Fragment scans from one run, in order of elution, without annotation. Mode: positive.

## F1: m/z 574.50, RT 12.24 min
356.2918	31
357.2768	100
358.2832	29
412.2788	27
430.2927	23
448.3083	28
557.3875	22
561.2591	35
563.2887	25
564.3433	23

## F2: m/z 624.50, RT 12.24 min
414.3011	100
415.3047	36
432.3094	60
433.3155	20
450.3210	41
451.3235	15
590.3367	13
607.2936	12
608.3405	18
610.1816	15

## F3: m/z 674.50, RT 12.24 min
488.2785	12
650.3293	15
651.3311	23
652.3263	11
653.3329	7
661.2644	7
664.3096	100
665.3123	40
666.3080	20
667.3211	15

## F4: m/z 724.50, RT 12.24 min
499.1159	31
701.2291	26
702.2703	71
703.2068	100
704.2053	66
704.4424	34
710.1661	68
711.1746	31
712.1660	36
721.2131	54

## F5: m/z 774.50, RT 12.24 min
414.2982	19
432.3135	25
731.6896	37
758.2249	18
759.2130	20
764.1233	23
768.3781	19
769.3943	100
770.4089	25
771.4004	19

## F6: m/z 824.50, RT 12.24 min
414.2992	85
432.3116	84
777.6913	56
788.4095	100
789.4136	71
805.4218	97
806.4327	63
809.3828	66
810.3763	96
813.4207	55

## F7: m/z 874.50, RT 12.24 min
724.2565	59
851.5017	53
852.3487	75
853.4065	100
854.9552	43
855.4470	69
857.3839	46
861.4228	41
864.2593	47
870.4474	51

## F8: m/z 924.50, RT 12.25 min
909.3113	63
910.5349	74
911.4895	61
912.3577	60
915.4285	58
917.9994	56
920.5638	100
921.2798	60
921.5166	97
922.5228	58

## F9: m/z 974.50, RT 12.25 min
954.0961	60
955.9254	60
959.8156	94
959.9555	62
960.1228	82
965.5056	62
965.9547	74
971.1733	67
971.5004	100
971.5991	59

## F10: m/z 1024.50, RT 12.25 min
1004.7703	67
1005.5333	71
1005.8453	69
1006.0113	58
1006.2456	100
1007.0899	69
1009.4667	69
1015.4716	61
1020.3879	63
1022.3564	63

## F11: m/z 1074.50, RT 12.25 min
274.0900	77
366.1408	100
657.2287	56
1050.6045	51
1051.8444	59
1052.5940	51
1056.8479	53
1064.0070	58
1064.5397	99
1069.6472	56

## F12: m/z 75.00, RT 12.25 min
53.0005	23
53.0377	8
55.0561	9
59.0480	100
60.0515	7
60.0778	7
61.0309	16
69.0423	25
72.0817	8
73.0690	9

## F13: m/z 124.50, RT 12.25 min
58.0646	70
59.0487	28
59.0696	21
65.0376	28
72.0797	20
73.0639	25
77.0350	20
79.0521	16
118.0853	100
119.0527	16

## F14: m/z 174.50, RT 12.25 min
91.0553	55
121.0714	48
130.0723	72
135.0459	86
149.0250	100
157.0979	59
162.1128	96
163.0399	83
163.1306	53
172.1092	53

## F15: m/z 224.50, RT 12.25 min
69.0694	32
95.0857	24
149.0237	50
163.1484	32
165.0553	29
180.1747	59
181.1623	29
205.1595	44
208.1684	100
209.1624	36

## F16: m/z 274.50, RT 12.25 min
149.0220	100
150.0257	10
167.0714	25
202.0388	16
205.0861	8
244.0520	29
246.0500	7
262.0606	15
264.0582	8
266.1733	14

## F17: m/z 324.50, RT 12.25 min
85.0269	31
227.1163	20
241.0959	22
255.1106	35
255.1552	14
283.1064	34
297.1217	11
314.2305	100
315.1318	39
315.2344	20

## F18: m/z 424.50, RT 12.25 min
185.1180	74
315.2565	24
337.2609	20
401.2220	20
407.1701	26
412.2861	55
413.1325	27
413.2850	28
414.2961	100
415.3111	25

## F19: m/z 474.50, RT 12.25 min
209.1177	52
251.1267	68
341.0162	66
358.1551	39
359.1613	100
429.0875	54
445.1162	92
446.1230	41
452.2632	36
457.1848	95

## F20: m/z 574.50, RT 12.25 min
357.2774	100
358.2780	24
412.2850	24
546.2687	23
551.2615	35
553.2620	30
557.3728	22
563.3170	23
564.3255	21
570.3257	28

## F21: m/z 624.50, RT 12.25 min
414.2978	100
415.3022	36
432.3093	63
433.3132	20
450.3186	42
451.3244	15
590.3235	14
608.3367	18
610.1757	18
611.1774	13

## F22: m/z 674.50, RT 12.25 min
488.2793	12
650.3248	14
651.3295	20
652.3220	11
653.3156	15
661.2682	7
664.3049	100
665.3086	44
666.3077	21
667.3223	14

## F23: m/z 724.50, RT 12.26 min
499.1134	48
701.2216	45
702.2528	100
703.2059	99
704.2062	65
710.1647	87
712.1741	49
717.2542	41
721.2220	73
722.2174	45

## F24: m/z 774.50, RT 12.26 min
414.3090	38
432.3105	22
731.6944	28
758.2018	21
762.2340	23
764.1228	30
766.1169	19
769.3940	100
770.4101	50
771.4055	22

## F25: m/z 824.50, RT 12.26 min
414.3014	80
432.3112	66
777.7159	45
788.4047	77
805.4396	64
806.4348	43
810.3813	81
811.3893	46
813.4226	100
814.4322	47

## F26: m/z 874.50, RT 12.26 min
853.3983	59
854.4030	100
855.4187	53
859.2946	64
860.2940	87
861.4267	53
863.2112	64
864.2322	68
867.4551	62
867.8715	53

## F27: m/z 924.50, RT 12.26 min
905.1497	69
906.0776	59
907.5077	100
908.7659	59
909.4739	63
913.4954	69
916.4849	74
920.5388	70
921.5065	90
922.5174	97

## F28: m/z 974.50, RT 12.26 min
953.8070	76
954.0944	60
954.3827	71
959.7622	71
962.9708	79
964.5658	51
966.5286	49
969.7488	100
971.2637	65
972.8318	49

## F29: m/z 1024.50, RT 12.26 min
995.5397	81
1005.4780	91
1006.2058	84
1006.9614	74
1007.5229	92
1008.0214	81
1009.4451	74
1009.5089	77
1015.5310	100
1018.6171	84

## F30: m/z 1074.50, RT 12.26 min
204.0853	47
274.0907	89
366.1380	100
657.2438	67
1050.8296	70
1054.0452	57
1056.1847	47
1056.8301	80
1061.9506	49
1065.4692	56

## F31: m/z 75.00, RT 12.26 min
53.0013	9
56.0478	9
58.0616	4
59.0480	100
60.0533	9
60.0782	7
61.0260	11
69.0446	19
70.0624	5
72.0815	14

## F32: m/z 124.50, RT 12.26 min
58.0636	88
59.0481	45
59.0717	22
65.0375	30
72.0795	24
91.0521	17
109.0091	18
115.0518	15
118.0852	100
120.0770	13

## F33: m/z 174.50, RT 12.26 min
55.0538	53
65.0381	56
77.0385	59
84.9597	52
133.0676	74
135.0451	100
135.1156	53
149.0244	96
162.1156	96
163.0392	86

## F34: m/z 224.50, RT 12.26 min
55.0546	41
79.0543	39
81.0698	37
91.0544	40
95.0857	46
121.0641	69
149.0210	41
180.1736	58
181.1600	40
208.1692	100

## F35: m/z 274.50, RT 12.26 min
149.0217	100
150.0252	9
167.0711	31
168.0734	8
202.0405	16
205.0811	8
244.0504	25
246.0479	9
262.0607	20
266.1671	15

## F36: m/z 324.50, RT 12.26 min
85.0285	34
227.1160	19
241.0974	19
255.1114	30
283.1076	31
287.1352	13
297.1241	13
314.2339	100
315.1385	44
315.2375	23

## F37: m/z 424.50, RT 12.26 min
185.1178	15
225.1877	12
337.2565	14
401.1062	19
409.1893	19
412.2813	35
413.1309	25
413.2811	17
414.3017	100
415.3079	37

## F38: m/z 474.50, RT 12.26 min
209.1184	50
251.1281	75
341.0186	95
358.1554	53
359.1590	100
429.0849	56
445.1180	95
446.1193	45
457.1840	82
462.2697	38

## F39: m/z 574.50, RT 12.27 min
357.2778	100
358.2838	32
412.2810	33
448.3088	34
486.2519	22
551.2442	22
559.2877	25
560.3625	30
561.2747	25
563.2994	25

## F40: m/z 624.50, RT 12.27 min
414.3016	100
415.3059	32
432.3106	61
433.3151	22
450.3246	38
451.3212	15
590.3303	12
608.3454	16
610.1769	17
611.1846	11

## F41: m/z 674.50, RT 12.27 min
488.2756	13
650.3250	13
651.3331	20
652.3336	13
653.3245	11
663.2662	9
664.3109	100
665.3126	47
666.3132	27
667.3362	14

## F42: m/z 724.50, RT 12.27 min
499.1117	37
702.2586	100
703.2047	87
704.2040	49
704.4423	44
705.2286	46
710.1556	56
711.1641	42
712.1740	40
721.2135	70

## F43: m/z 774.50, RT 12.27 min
414.2946	34
432.3061	36
731.6877	35
757.3296	31
758.2168	44
759.2199	33
764.1166	37
769.4005	100
770.4009	53
771.3848	34

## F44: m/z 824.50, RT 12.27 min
414.3001	48
432.3084	56
450.3208	50
788.3950	100
789.4130	40
805.4246	53
806.4366	44
809.3943	46
810.3911	70
813.4168	95

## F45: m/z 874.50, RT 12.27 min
853.4140	87
854.4448	100
854.6896	45
855.4175	69
857.3431	70
858.4760	42
861.4578	42
864.3158	78
865.3099	45
867.4897	62

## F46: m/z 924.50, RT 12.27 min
902.2662	66
909.4688	56
910.5927	58
910.9611	58
912.5106	59
913.3345	65
914.4319	71
916.4022	72
920.5555	100
921.5245	62

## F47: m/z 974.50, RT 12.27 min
920.1534	60
952.0305	60
953.9412	70
954.5612	59
955.5340	79
957.4854	59
959.3759	81
961.9536	100
971.5124	73
971.7908	62

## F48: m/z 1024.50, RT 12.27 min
1002.7667	95
1004.2715	74
1006.1050	68
1006.5245	61
1007.5394	100
1008.9882	65
1012.9111	70
1016.4122	74
1020.4690	82
1022.5867	70

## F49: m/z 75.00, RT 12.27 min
53.0019	13
53.0392	7
59.0484	100
60.0448	7
60.0788	4
61.0279	20
65.0409	9
69.0438	24
70.0639	7
72.0779	7

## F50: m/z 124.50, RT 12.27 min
58.0653	31
59.0491	47
59.0727	25
65.0378	18
73.0631	12
93.0605	14
108.0785	13
114.0913	12
118.0872	100
121.0293	20

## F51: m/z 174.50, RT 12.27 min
73.0641	37
77.0371	34
91.0537	46
105.0661	33
117.0614	44
135.0416	50
149.0202	100
162.1090	64
163.0381	62
167.0755	37

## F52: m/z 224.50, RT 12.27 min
95.0830	25
121.0638	34
149.0212	34
163.1468	36
179.1056	22
180.1732	54
181.1569	22
205.1578	43
208.1678	100
209.1631	27

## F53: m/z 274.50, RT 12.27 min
149.0227	100
150.0249	13
167.0721	29
179.0712	9
202.0411	16
205.0846	10
244.0513	27
246.0492	9
262.0601	19
266.1697	14

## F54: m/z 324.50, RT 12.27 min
85.0276	29
227.1171	17
241.0968	17
255.1121	22
255.1600	14
283.1070	30
287.1375	9
314.2325	100
315.1340	40
315.2364	22

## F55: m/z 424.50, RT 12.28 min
185.1237	10
339.2724	16
407.1771	10
408.2204	9
409.1837	16
412.2909	28
413.1332	19
413.2892	11
414.3026	100
415.3055	25

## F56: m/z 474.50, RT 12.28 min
209.1165	45
251.1243	66
341.0133	94
358.1512	40
359.1545	100
429.0854	57
445.1157	69
446.1208	49
453.2187	37
457.1873	48

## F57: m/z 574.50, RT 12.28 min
357.2752	100
358.2804	31
375.2903	23
412.2840	22
430.2885	23
468.2431	23
554.2542	32
563.3082	28
565.1990	24
569.2983	27

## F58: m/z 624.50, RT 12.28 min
414.3012	100
415.3054	36
432.3122	64
433.3156	23
450.3228	48
451.3235	14
590.3295	14
608.3396	19
610.1829	16
611.1821	13

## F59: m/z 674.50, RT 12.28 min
488.2762	11
650.3266	13
651.2660	9
651.3314	18
653.3256	12
661.2925	9
664.3091	100
665.3116	45
666.3143	24
667.3298	17

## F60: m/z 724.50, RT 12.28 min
499.1083	26
701.2127	25
702.2663	42
703.1997	100
704.1936	22
704.4363	23
705.2581	47
710.1526	46
711.1642	20
721.2142	58

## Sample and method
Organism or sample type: Homo sapiens
Instrument: TripleTOF 5600+
Clinical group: NASH with hepatocellular carcinoma
Method: SWATH positive mode
Material: serum
Data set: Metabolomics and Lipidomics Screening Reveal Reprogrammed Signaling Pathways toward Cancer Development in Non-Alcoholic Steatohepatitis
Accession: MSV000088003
